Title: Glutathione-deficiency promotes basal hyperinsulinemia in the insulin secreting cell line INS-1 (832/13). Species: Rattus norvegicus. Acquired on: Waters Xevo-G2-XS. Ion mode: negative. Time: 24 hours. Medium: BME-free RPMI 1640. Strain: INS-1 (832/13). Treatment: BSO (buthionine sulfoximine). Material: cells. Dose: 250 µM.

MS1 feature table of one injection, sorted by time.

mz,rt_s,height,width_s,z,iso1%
441.032,476,8.2e3,4,-,-
629.020,476,6.2e3,2,-,-
742.067,477,9.6e3,2,1,25
416.972,477,8.9e3,2,-,-
372.960,477,4.2e4,4,-,-
1016.466,477,3.2e4,2,2,108
1137.530,477,1.4e4,3,2,111
355.934,477,9.5e3,4,-,-
218.945,477,8.8e3,3,-,-
236.901,478,1.2e4,4,-,-
96.967,478,1.1e4,25,-,-
534.567,478,8.6e3,2,2,44
248.970,478,8.1e3,10,-,-
296.873,478,6.0e3,5,-,-
358.881,478,5.8e3,2,-,-
373.945,478,2.5e4,2,-,-
606.074,478,1.6e4,13,-,-
296.869,478,5.4e3,3,-,-
518.984,478,1.8e4,3,-,-
247.035,479,4.9e3,2,-,-
305.067,479,1.0e4,2,2,25
715.114,479,6.1e3,2,1,31
1097.490,479,6.7e4,2,2,115
731.324,479,1.5e4,2,3,124
812.700,479,8.3e3,2,-,-
800.829,479,8.1e3,2,2,73
621.170,479,5.4e3,2,-,-
587.134,479,1.8e4,6,1,22
425.080,479,1.8e4,6,-,-
749.189,479,6.0e3,3,-,-
523.078,479,5.7e3,3,-,-
398.535,479,5.5e3,2,2,38
566.182,480,2.0e4,2,1,28
495.956,480,1.4e4,4,-,-
217.119,480,9.0e3,4,-,-
1050.491,480,8.7e3,2,1,29
540.052,480,5.9e3,7,-,-
623.202,480,5.2e3,2,-,-
552.169,480,1.6e4,2,1,23
482.199,480,1.5e4,2,-,-
145.375,480,1.5e4,2,-,-
132.029,480,7.7e3,12,-,-
584.142,480,7.4e3,3,1,27
1155.551,480,7.3e3,3,-,-
555.065,480,6.7e3,2,-,-
151.117,480,6.4e3,3,-,-
1050.989,480,5.1e3,2,-,-
480.945,481,7.9e4,3,-,-
294.082,481,7.2e4,11,-,-
402.010,481,4.1e4,2,-,-
461.950,481,2.2e4,3,1,12
538.152,481,1.8e4,2,1,24
497.972,481,9.1e3,4,-,-
227.099,481,6.8e3,4,-,-
1155.755,481,6.1e3,3,-,-
383.999,481,6.1e3,3,-,-
585.957,481,5.7e3,2,-,-
319.063,481,8.1e3,4,-,-
881.856,481,7.6e3,2,2,101
435.127,481,6.1e3,5,-,-
280.105,481,7.4e3,9,-,-
535.084,482,4.8e4,3,2,36
1071.180,482,8.3e3,2,1,38
398.124,482,5.3e3,3,-,-
449.319,482,5.6e4,2,-,-
345.094,482,8.0e3,2,-,-
346.933,482,6.1e3,3,-,-
533.173,482,5.8e3,2,-,-
773.199,482,4.0e4,3,1,29
328.923,482,3.6e4,2,-,-
369.094,482,3.6e4,2,1,15
254.990,482,1.6e4,3,-,-
595.174,482,5.3e3,3,-,-
352.969,483,7.6e4,2,1,6
442.018,483,5.7e4,2,1,11
519.967,483,2.1e4,3,-,-
543.963,483,2.0e4,2,-,-
522.213,483,7.2e3,2,-,-
424.007,483,6.0e3,2,-,-
537.977,483,5.4e3,3,-,-
706.289,483,1.8e4,2,2,72
975.302,483,1.6e4,2,1,41
295.085,483,7.8e3,12,-,-
435.124,483,6.9e3,13,-,-
248.973,483,6.8e3,8,-,-
478.976,484,9.5e3,4,-,-
765.100,484,6.8e3,2,2,99
479.963,484,3.2e4,3,-,-
176.934,484,2.9e4,4,-,-
338.988,484,2.1e4,4,1,7
446.071,484,6.5e3,2,-,-
445.085,485,1.0e4,3,-,-
314.907,485,9.7e3,3,-,-
432.053,485,4.9e3,3,-,-
398.825,486,2.8e4,1,-,-
198.908,486,7.3e3,2,-,-
1179.511,486,6.3e3,2,-,-
1179.846,486,5.7e3,2,-,-
318.857,486,1.2e4,3,-,-
535.962,486,5.2e3,2,-,-
984.302,487,1.2e4,2,1,43
910.298,488,5.9e3,2,-,-
255.235,488,6.0e3,4,-,-
1137.358,489,2.4e4,2,1,45
556.163,490,7.2e3,2,2,55
1119.317,490,7.1e3,3,-,-
159.113,490,9.1e3,3,-,-
1198.559,490,3.6e4,3,-,-
931.985,490,9.1e3,3,-,-
1120.916,490,7.1e3,3,-,-
1049.419,490,6.9e3,3,-,-
1121.049,490,6.3e3,3,1,49
1047.174,490,5.7e3,3,-,-
1198.345,491,6.2e4,2,-,-
1198.128,491,5.5e4,2,-,-
1118.385,491,3.8e4,2,-,-
1118.517,491,3.4e4,2,-,-
1048.549,491,2.3e4,3,-,-
986.574,491,2.1e4,2,-,-
1048.672,491,1.5e4,2,1,42
986.808,491,1.5e4,3,-,-
1199.695,491,1.3e4,2,-,-
1119.581,491,1.0e4,3,-,-
986.926,491,9.5e3,2,-,-
217.004,491,9.4e3,3,-,-
1048.803,491,9.0e3,2,1,70
1119.990,491,8.7e3,2,-,-
1120.980,491,7.2e3,3,-,-
988.980,491,6.5e3,3,-,-
1047.299,491,6.4e3,2,-,-
609.205,491,6.2e3,2,2,48
1121.314,491,6.1e3,2,1,59
933.926,491,6.0e3,3,1,33
1050.609,491,5.9e3,2,1,36
1120.117,491,5.9e3,2,-,-
989.102,491,5.9e3,3,-,-
933.817,491,5.8e3,2,-,-
1051.045,491,5.4e3,2,-,-
985.574,491,5.3e3,2,-,-
1197.336,491,5.3e3,3,-,-
1118.718,491,1.6e4,3,1,55
1119.847,491,1.0e4,3,-,-
882.723,491,9.6e3,3,-,-
1199.053,491,7.5e3,3,-,-
1117.254,491,6.7e3,2,-,-
987.043,491,6.3e3,2,-,-
987.865,491,6.1e3,3,-,-
987.984,491,5.8e3,3,-,-
1129.458,491,5.5e3,2,-,-
933.703,491,5.3e3,3,-,-
931.706,491,1.4e4,3,-,-
552.005,491,6.7e3,6,-,-
1058.553,491,5.6e3,3,-,-
478.789,492,8.8e3,2,-,-
690.230,492,6.2e3,2,2,69
620.686,492,5.2e3,2,2,62
236.907,494,7.3e3,17,-,-
255.235,494,5.9e3,3,-,-
248.973,495,6.9e3,6,-,-
1128.319,495,9.5e3,2,1,41
929.301,495,5.8e3,2,1,37
248.970,495,7.0e3,14,-,-
191.159,496,6.9e3,11,-,-
111.008,498,4.9e4,32,-,-
256.899,498,5.8e3,6,-,-
329.004,498,4.9e3,27,1,23
252.924,499,8.0e3,11,-,-
280.101,499,5.0e3,3,-,-
312.891,500,1.1e4,24,-,-
401.068,500,5.4e3,39,-,-
234.914,501,6.1e4,26,-,-
294.879,501,2.0e4,21,1,14
248.973,501,7.7e3,3,-,-
372.857,501,8.0e3,22,-,-
174.949,502,3.7e4,83,-,-
477.188,502,6.0e3,33,-,-
235.913,502,5.5e3,26,-,-
307.113,503,7.5e3,2,-,-
256.962,504,5.1e3,3,-,-
134.865,505,1.5e4,3,-,-
132.866,505,1.4e4,3,-,-
307.151,506,7.8e3,3,-,-
343.994,508,1.3e4,18,-,-
252.921,508,6.4e3,3,-,-
248.970,510,6.6e3,5,-,-
587.132,510,5.8e3,11,-,-
294.883,514,1.0e4,2,-,-
248.973,516,6.7e3,8,-,-
294.879,517,1.1e4,4,-,-
308.098,518,2.2e4,80,-,-
237.090,518,4.0e4,80,-,-
294.883,518,9.5e3,5,-,-
256.962,520,7.5e3,8,-,-
273.889,521,5.4e3,18,-,-
280.101,521,7.1e3,5,-,-
280.105,523,7.6e3,33,-,-
248.970,523,6.5e3,7,-,-
307.151,523,1.1e4,9,-,-
449.158,524,6.1e3,46,1,34
274.883,524,5.2e3,2,-,-
